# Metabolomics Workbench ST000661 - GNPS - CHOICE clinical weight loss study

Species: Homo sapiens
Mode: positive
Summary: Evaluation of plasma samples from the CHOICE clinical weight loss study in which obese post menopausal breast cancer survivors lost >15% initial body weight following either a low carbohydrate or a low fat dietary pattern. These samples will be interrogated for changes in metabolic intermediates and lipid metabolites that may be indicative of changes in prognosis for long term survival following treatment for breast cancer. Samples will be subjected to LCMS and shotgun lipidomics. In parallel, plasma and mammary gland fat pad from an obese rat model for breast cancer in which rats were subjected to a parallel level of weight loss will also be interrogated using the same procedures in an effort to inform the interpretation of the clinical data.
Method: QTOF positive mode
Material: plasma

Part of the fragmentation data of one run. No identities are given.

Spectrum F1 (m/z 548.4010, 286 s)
{548.409, 999}
{376.393, 252}
{394.404, 138}
{530.398, 99}
{505.365, 35}
{474.380, 19}
{155.012, 12}
{257.212, 9}
{354.242, 9}

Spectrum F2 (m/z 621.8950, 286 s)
{509.185, 999}
{565.247, 632}
{453.123, 313}
{223.052, 277}
{279.115, 218}
{335.177, 190}
{271.205, 132}
{433.154, 132}
{510.188, 98}
{566.252, 84}

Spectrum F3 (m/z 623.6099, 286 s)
{511.191, 999}
{567.254, 801}
{510.188, 504}
{455.129, 246}
{566.250, 187}
{454.126, 182}
{223.052, 152}
{280.118, 126}
{224.056, 123}
{336.180, 119}

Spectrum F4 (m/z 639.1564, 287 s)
{622.314, 999}
{621.310, 167}
{510.189, 161}
{566.251, 141}
{509.185, 86}
{565.247, 48}
{454.126, 41}
{223.053, 31}

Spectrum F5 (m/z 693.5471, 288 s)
{693.546, 999}
{184.073, 443}
{621.313, 83}
{509.190, 61}
{185.074, 50}
{186.082, 27}
{517.463, 16}
{121.106, 13}
{73.080, 13}

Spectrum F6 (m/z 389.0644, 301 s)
{195.036, 999}
{116.969, 340}
{371.053, 201}
{389.064, 61}
{134.979, 45}

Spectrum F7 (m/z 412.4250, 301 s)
{217.018, 999}
{218.022, 673}
{59.064, 404}
{59.074, 311}
{395.353, 241}
{346.368, 226}
{195.041, 170}
{292.998, 156}
{218.042, 135}
{359.342, 58}

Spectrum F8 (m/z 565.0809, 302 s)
{371.054, 999}
{195.035, 312}
{329.007, 141}
{565.081, 92}
{310.997, 56}
{116.968, 33}

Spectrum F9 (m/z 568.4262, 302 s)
{568.424, 999}
{476.358, 122}
{195.039, 62}
{145.103, 56}
{374.065, 52}
{184.075, 50}
{171.116, 44}
{338.264, 37}
{316.265, 36}
{144.093, 32}

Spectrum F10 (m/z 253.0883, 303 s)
{195.036, 999}
{116.969, 794}
{59.064, 483}
{253.088, 84}
{134.979, 54}
{152.989, 45}
{114.954, 32}

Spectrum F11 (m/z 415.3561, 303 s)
{415.352, 999}
{151.077, 536}
{177.092, 340}
{191.104, 329}
{355.729, 262}
{205.120, 187}
{191.115, 144}
{97.102, 128}
{123.089, 77}
{179.123, 46}

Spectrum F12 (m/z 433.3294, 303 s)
{433.326, 999}
{149.022, 617}
{195.035, 474}
{275.166, 334}
{127.151, 312}
{71.091, 251}
{238.997, 233}
{85.099, 181}
{237.083, 155}
{293.184, 129}

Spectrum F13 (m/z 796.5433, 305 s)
{796.543, 999}
{184.073, 286}
{794.005, 54}
{713.479, 40}
{613.472, 34}
{697.527, 29}
{515.472, 25}
{698.522, 22}
{794.057, 15}
{778.532, 15}

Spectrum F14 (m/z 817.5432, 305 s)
{688.396, 999}
{632.331, 619}
{744.458, 436}
{219.176, 386}
{800.513, 289}
{757.547, 274}
{576.270, 225}
{503.289, 206}
{184.074, 188}
{526.288, 165}

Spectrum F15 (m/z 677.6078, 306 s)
{184.074, 999}
{185.077, 354}
{186.078, 159}

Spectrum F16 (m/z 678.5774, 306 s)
{184.073, 999}
{185.077, 487}
{186.077, 396}
{187.081, 62}
{125.000, 31}

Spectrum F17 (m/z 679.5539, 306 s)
{679.556, 999}
{184.073, 253}
{185.076, 169}
{186.077, 145}
{59.063, 51}
{187.082, 49}
{125.003, 11}

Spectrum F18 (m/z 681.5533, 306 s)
{681.552, 999}
{622.477, 414}
{621.310, 322}
{498.487, 193}
{565.252, 84}
{509.183, 55}
{492.475, 34}
{280.266, 31}
{621.475, 29}
{453.128, 25}

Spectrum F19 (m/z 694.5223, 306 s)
{694.518, 999}
{579.531, 170}
{664.983, 92}
{492.477, 75}
{474.465, 69}
{654.411, 39}
{236.234, 17}
{624.403, 16}
{280.265, 16}
{448.779, 13}

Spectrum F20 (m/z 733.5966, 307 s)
{675.541, 999}
{184.073, 338}
{733.589, 149}
{414.301, 30}

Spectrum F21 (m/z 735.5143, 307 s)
{677.547, 999}
{735.521, 992}
{697.516, 535}
{184.074, 291}
{705.504, 261}
{676.467, 224}
{444.218, 181}
{514.458, 175}
{638.441, 137}
{676.546, 118}

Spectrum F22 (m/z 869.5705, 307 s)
{675.542, 999}
{184.073, 248}
{869.573, 145}

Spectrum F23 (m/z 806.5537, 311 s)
{806.557, 999}
{661.467, 178}
{184.073, 175}
{690.475, 24}
{724.544, 22}
{550.353, 15}
{537.345, 13}
{621.439, 13}
{706.466, 13}
{606.409, 12}

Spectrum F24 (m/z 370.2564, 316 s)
{370.257, 999}
{361.251, 409}
{162.944, 276}
{262.257, 172}
{118.923, 113}
{162.966, 45}
{240.029, 41}
{67.064, 29}
{239.142, 14}

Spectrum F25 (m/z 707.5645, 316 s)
{707.569, 999}
{648.492, 293}
{524.500, 223}
{500.482, 42}
{518.499, 32}
{494.490, 30}
{184.073, 18}
{86.105, 17}
{262.251, 12}
{363.054, 11}

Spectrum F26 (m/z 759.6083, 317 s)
{701.557, 999}
{184.074, 324}

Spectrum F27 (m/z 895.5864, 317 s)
{701.559, 999}
{184.073, 215}
{895.587, 207}

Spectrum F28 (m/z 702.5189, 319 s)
{184.074, 999}
{185.076, 216}
{684.551, 39}
{700.340, 32}

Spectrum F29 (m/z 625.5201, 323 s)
{625.520, 999}
{195.036, 420}
{339.288, 75}
{623.547, 30}
{116.968, 29}
{237.082, 23}
{431.346, 23}
{195.078, 14}
{203.180, 13}

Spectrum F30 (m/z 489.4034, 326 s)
{489.402, 999}
{59.066, 206}
{59.084, 64}

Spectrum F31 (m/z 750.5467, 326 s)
{750.557, 999}
{691.485, 229}
{184.073, 145}
{567.493, 138}
{566.498, 32}
{712.550, 23}
{690.499, 19}
{720.521, 16}
{692.566, 13}
{185.073, 7}

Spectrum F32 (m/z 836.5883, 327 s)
{778.537, 999}
{836.590, 383}
{184.074, 159}

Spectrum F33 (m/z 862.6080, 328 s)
{804.553, 999}
{862.601, 229}
{184.074, 150}
{602.521, 42}

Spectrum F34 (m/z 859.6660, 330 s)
{859.663, 999}
{184.074, 137}
{658.602, 25}
{777.525, 24}
{743.478, 18}
{762.520, 15}
{799.504, 9}
{713.524, 9}
{676.561, 8}
{619.487, 8}

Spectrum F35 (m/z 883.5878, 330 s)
{689.559, 999}
{184.073, 199}
{883.586, 173}

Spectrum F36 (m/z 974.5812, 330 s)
{780.551, 999}
{974.578, 322}
{184.074, 110}

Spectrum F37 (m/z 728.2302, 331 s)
{184.073, 999}
{698.503, 91}
{709.582, 72}
{185.075, 44}
{125.002, 37}

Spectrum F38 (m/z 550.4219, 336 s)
{550.420, 999}
{378.409, 416}
{396.414, 203}
{532.439, 176}
{476.398, 139}
{396.427, 25}
{195.038, 18}

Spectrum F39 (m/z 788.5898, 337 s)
{730.538, 999}
{184.073, 226}

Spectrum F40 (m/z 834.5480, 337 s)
{184.075, 999}
{804.550, 366}
{752.533, 150}
{752.513, 134}
{220.177, 109}
{693.436, 106}
{804.523, 98}
{219.175, 92}
{703.483, 61}
{621.485, 58}

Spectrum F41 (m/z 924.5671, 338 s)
{730.536, 999}
{924.569, 237}
{184.074, 112}

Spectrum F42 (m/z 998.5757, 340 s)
{804.555, 999}
{998.581, 285}
{184.074, 110}

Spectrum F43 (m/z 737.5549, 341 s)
{737.553, 999}
{678.485, 232}
{554.492, 123}
{184.070, 17}
{146.979, 13}

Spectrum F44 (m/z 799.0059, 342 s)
{411.043, 999}
{184.075, 913}
{217.017, 454}
{219.176, 182}

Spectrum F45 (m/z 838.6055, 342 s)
{780.554, 999}
{838.601, 261}
{184.074, 153}
{578.525, 56}

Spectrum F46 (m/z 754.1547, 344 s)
{184.073, 999}
{666.479, 958}
{542.478, 677}
{726.550, 319}
{542.499, 269}
{524.320, 181}
{727.594, 160}
{185.069, 107}
{666.458, 102}
{124.999, 66}

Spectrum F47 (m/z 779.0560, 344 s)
{595.466, 999}
{719.454, 990}
{184.075, 596}
{146.982, 72}

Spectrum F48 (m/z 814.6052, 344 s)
{756.552, 999}
{184.073, 181}
{631.474, 152}
{755.464, 133}

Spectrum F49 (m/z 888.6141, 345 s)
{830.573, 999}
{184.072, 193}
{705.570, 72}
{830.537, 39}

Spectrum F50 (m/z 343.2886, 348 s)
{184.074, 999}
{264.270, 739}
{125.002, 165}
{343.291, 144}
{86.100, 121}
{236.237, 93}
{256.258, 67}
{264.293, 35}
{93.073, 35}
{60.088, 33}

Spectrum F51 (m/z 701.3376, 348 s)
{184.075, 999}

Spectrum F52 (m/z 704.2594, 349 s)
{184.074, 999}
{125.001, 64}
{185.077, 52}
{685.564, 34}
{86.099, 32}

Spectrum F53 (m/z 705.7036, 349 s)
{184.075, 999}
{185.077, 482}
{186.079, 231}
{687.569, 65}
{703.340, 52}
{125.001, 45}

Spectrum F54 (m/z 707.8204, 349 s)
{184.074, 999}
{186.078, 461}
{185.077, 423}
{187.082, 110}
{125.000, 34}

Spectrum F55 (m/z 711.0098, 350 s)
{184.075, 999}
{187.084, 133}
{186.077, 132}
{185.073, 66}

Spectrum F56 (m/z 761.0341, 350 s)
{761.039, 999}
{184.075, 190}
{524.315, 89}
{478.330, 69}
{502.501, 56}
{632.914, 50}
{185.076, 39}
{758.608, 34}
{682.446, 32}
{462.798, 21}

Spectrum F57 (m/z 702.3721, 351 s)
{184.073, 999}
{184.096, 76}
{355.069, 63}

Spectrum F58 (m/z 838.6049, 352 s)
{780.554, 999}
{184.073, 297}
{185.076, 36}

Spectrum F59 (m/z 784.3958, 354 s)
{184.074, 999}
{185.077, 271}
{186.078, 99}
{782.100, 31}
{124.999, 30}

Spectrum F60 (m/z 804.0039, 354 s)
{745.565, 999}
{184.073, 516}
{744.450, 291}
{783.575, 136}
{785.678, 76}
{782.550, 76}
{744.546, 48}
{185.075, 37}
{125.001, 30}

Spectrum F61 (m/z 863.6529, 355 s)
{603.535, 999}
{845.617, 270}
{521.511, 168}
{520.511, 58}
{805.555, 54}
{503.507, 52}
{264.268, 46}
{265.271, 31}

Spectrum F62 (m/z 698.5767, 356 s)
{518.495, 999}
{264.268, 989}
{536.501, 267}
{520.514, 143}
{252.269, 112}
{506.486, 110}
{502.493, 96}
{696.317, 68}
{282.279, 65}
{520.501, 57}

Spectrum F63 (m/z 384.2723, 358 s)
{384.273, 999}
{162.946, 297}
{375.268, 253}
{262.252, 154}
{222.021, 94}
{118.920, 52}
{184.075, 31}
{136.932, 31}
{264.268, 29}
{86.098, 21}

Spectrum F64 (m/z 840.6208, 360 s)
{782.568, 999}
{840.618, 184}
{184.073, 173}

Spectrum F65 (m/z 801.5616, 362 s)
{184.073, 999}
{219.175, 245}

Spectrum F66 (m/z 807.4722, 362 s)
{184.074, 999}
{185.076, 352}
{805.013, 158}
{125.001, 86}

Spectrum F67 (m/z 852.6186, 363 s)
{852.607, 999}
{794.577, 734}
{184.077, 465}

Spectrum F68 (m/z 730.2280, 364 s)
{184.073, 999}
{125.001, 61}
{185.077, 33}

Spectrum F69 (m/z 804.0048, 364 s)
{184.072, 999}
{784.579, 149}
{125.002, 138}
{783.575, 124}
{185.073, 90}
{184.093, 72}
{782.541, 37}

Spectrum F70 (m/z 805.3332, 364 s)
{184.074, 999}

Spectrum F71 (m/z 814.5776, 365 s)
{806.569, 999}
{814.576, 792}
{184.073, 583}
{125.000, 150}
{496.334, 88}
{756.551, 73}
{478.324, 70}
{166.063, 64}
{184.856, 54}
{623.508, 47}

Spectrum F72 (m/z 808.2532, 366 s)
{184.074, 999}
{185.077, 172}
{125.001, 56}
{805.009, 32}

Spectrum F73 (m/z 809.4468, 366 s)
{184.074, 999}
{185.077, 301}
{186.078, 177}
{807.020, 46}
{125.001, 31}

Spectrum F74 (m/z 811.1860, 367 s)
{184.073, 999}
{185.079, 293}
{186.079, 207}
{125.001, 61}
{187.081, 50}
{127.007, 48}
{808.000, 37}

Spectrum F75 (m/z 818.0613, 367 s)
{184.073, 999}
{807.566, 674}
{759.565, 634}
{759.600, 254}
{185.079, 202}
{818.064, 182}
{184.125, 115}
{86.099, 99}

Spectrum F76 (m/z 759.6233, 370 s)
{184.074, 999}
{185.077, 354}
{757.165, 108}
{125.001, 78}
{86.099, 31}

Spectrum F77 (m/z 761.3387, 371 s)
{184.073, 999}
{185.077, 337}
{186.078, 179}
{125.000, 72}

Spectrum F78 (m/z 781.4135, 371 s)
{184.073, 999}
{598.486, 404}
{722.493, 333}
{758.565, 118}
{597.482, 111}
{185.078, 105}
{760.603, 79}
{759.579, 79}
{576.495, 68}
{146.980, 45}

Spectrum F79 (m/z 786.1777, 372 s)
{184.074, 999}
{185.077, 411}
{186.079, 247}
{784.563, 73}
{783.566, 73}
{125.002, 58}
{86.100, 41}

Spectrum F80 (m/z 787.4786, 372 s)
{184.072, 999}
{186.080, 650}
{185.075, 397}
{187.080, 236}
{785.055, 138}
{188.078, 51}

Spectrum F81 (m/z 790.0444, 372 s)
{790.049, 999}
{478.329, 189}
{661.921, 128}
{502.351, 63}
{184.070, 59}
{526.337, 55}
{526.320, 54}
{761.444, 39}
{86.106, 30}
{759.062, 26}

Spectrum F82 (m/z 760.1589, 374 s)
{184.074, 999}
{185.076, 165}
{125.001, 58}

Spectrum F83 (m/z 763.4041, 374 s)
{184.075, 999}
{186.078, 330}
{185.077, 287}
{623.497, 161}
{187.081, 143}
{125.001, 74}
{623.518, 57}
{188.081, 45}
{759.574, 31}

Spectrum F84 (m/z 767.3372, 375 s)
{758.568, 999}
{184.073, 253}
{626.516, 75}
{625.510, 60}
{623.504, 40}
{759.569, 30}

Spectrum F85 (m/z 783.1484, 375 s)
{184.074, 999}
{125.000, 51}

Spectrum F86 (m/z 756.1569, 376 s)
{184.075, 999}
{125.000, 37}
{184.096, 35}

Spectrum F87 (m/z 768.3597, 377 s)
{759.573, 999}
{184.074, 964}
{760.578, 794}
{579.535, 498}
{758.568, 468}
{627.521, 141}
{185.077, 99}
{626.519, 82}
{625.520, 76}
{751.549, 66}

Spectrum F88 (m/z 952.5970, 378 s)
{758.569, 999}
{952.598, 197}
{184.074, 170}
{808.582, 67}

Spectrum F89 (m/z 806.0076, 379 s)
{184.073, 999}
{784.583, 976}
{785.590, 174}
{125.001, 152}
{601.519, 99}
{185.075, 94}
{504.345, 70}
{166.063, 68}
{184.854, 65}
{747.579, 61}

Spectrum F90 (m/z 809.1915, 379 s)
{184.073, 999}
{125.000, 51}

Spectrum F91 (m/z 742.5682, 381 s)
{601.511, 999}
{184.073, 136}
{600.507, 131}
{599.507, 86}
{313.273, 47}
{314.277, 41}
{315.281, 33}

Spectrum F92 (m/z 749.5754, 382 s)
{608.511, 999}
{360.260, 909}
{359.258, 856}
{184.073, 607}
{390.275, 593}
{391.279, 549}
{185.075, 177}
{362.275, 149}
{361.274, 132}
{731.513, 117}

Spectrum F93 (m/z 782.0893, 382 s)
{184.073, 999}
{185.077, 52}
{124.999, 50}

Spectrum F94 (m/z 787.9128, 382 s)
{184.074, 999}
{185.077, 416}
{186.078, 287}
{785.091, 65}
{187.081, 37}
{125.001, 33}

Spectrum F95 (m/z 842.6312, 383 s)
{784.584, 999}
{842.626, 559}
{184.073, 283}
{659.505, 44}
{783.494, 33}

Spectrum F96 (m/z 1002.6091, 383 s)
{808.586, 999}
{184.073, 186}
{1002.596, 95}
{808.633, 77}

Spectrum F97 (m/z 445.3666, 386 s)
{445.372, 999}
{403.357, 636}
{139.075, 352}
{403.375, 227}
{428.371, 187}
{277.216, 151}
{165.091, 145}
{427.369, 140}
{123.114, 100}
{151.074, 83}

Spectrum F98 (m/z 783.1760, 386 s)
{184.074, 999}
{781.091, 55}
{124.998, 38}
{185.077, 31}

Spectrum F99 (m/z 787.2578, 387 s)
{184.073, 999}
{185.076, 248}
{186.077, 104}
{784.583, 57}
{785.583, 45}
{125.001, 45}
{772.577, 43}
{784.084, 41}

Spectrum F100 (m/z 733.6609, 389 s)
{184.074, 999}
{185.077, 318}
{186.078, 127}
{715.602, 41}

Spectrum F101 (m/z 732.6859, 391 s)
{184.074, 999}
{185.077, 233}
{714.597, 52}
{125.001, 39}
{730.289, 36}

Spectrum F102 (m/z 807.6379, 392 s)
{807.631, 999}
{184.074, 693}
{748.505, 73}
{624.512, 51}
{185.077, 42}
{666.550, 34}

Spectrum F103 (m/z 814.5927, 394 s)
{814.583, 999}
{184.072, 195}
{755.499, 125}
{810.589, 42}
{631.510, 37}
{629.539, 36}
{186.077, 19}
{185.076, 16}
{125.000, 13}
{522.354, 12}

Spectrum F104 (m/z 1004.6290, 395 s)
{810.602, 999}
{1004.637, 213}
{184.073, 119}

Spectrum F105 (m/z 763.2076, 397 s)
{184.073, 999}
{185.077, 293}
{186.078, 115}
{760.579, 80}
{125.000, 64}

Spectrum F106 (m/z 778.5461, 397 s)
{637.521, 999}
{184.073, 451}
{609.533, 58}
{392.282, 46}
{386.292, 46}

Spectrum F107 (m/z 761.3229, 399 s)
{184.074, 999}
{125.001, 53}
{185.076, 40}

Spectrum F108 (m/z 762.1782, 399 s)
{184.074, 999}
{185.077, 161}
{125.000, 58}
{759.175, 32}

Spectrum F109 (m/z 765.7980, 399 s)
{580.537, 999}
{184.074, 271}
{186.079, 129}
{579.537, 123}
{185.076, 96}
{187.081, 43}

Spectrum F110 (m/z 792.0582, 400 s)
{184.074, 999}
{651.563, 375}
{792.053, 184}
{504.336, 134}
{506.367, 110}
{185.078, 89}

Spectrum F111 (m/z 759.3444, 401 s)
{184.073, 999}
{185.076, 118}
{125.000, 40}

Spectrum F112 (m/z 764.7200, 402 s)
{579.534, 999}
{184.072, 213}
{186.077, 86}
{185.076, 86}
{623.518, 32}

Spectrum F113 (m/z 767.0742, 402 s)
{184.073, 999}
{579.552, 298}
{625.520, 212}
{581.551, 91}
{186.075, 86}
{577.538, 78}
{767.079, 67}
{125.003, 60}
{580.545, 58}
{186.086, 51}

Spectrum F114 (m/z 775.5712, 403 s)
{386.277, 999}
{385.272, 829}
{390.276, 465}
{634.528, 420}
{391.280, 371}
{757.530, 68}
{184.073, 50}
{293.301, 41}
{509.283, 38}
{508.280, 35}

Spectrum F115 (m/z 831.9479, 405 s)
{184.074, 999}
{811.617, 291}
{810.596, 277}
{185.078, 163}
{773.587, 117}
{648.570, 90}
{186.076, 79}
{648.541, 43}
{772.571, 39}

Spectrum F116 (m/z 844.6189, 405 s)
{786.601, 999}
{844.624, 848}
{184.074, 284}

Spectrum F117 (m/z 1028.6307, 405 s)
{834.601, 999}
{1028.630, 212}
{184.075, 101}

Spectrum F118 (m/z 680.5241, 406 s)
{663.487, 999}
{645.487, 534}
{335.249, 414}
{361.280, 369}
{359.260, 368}
{161.131, 164}
{159.120, 163}
{680.525, 163}
{185.127, 132}
{145.100, 117}
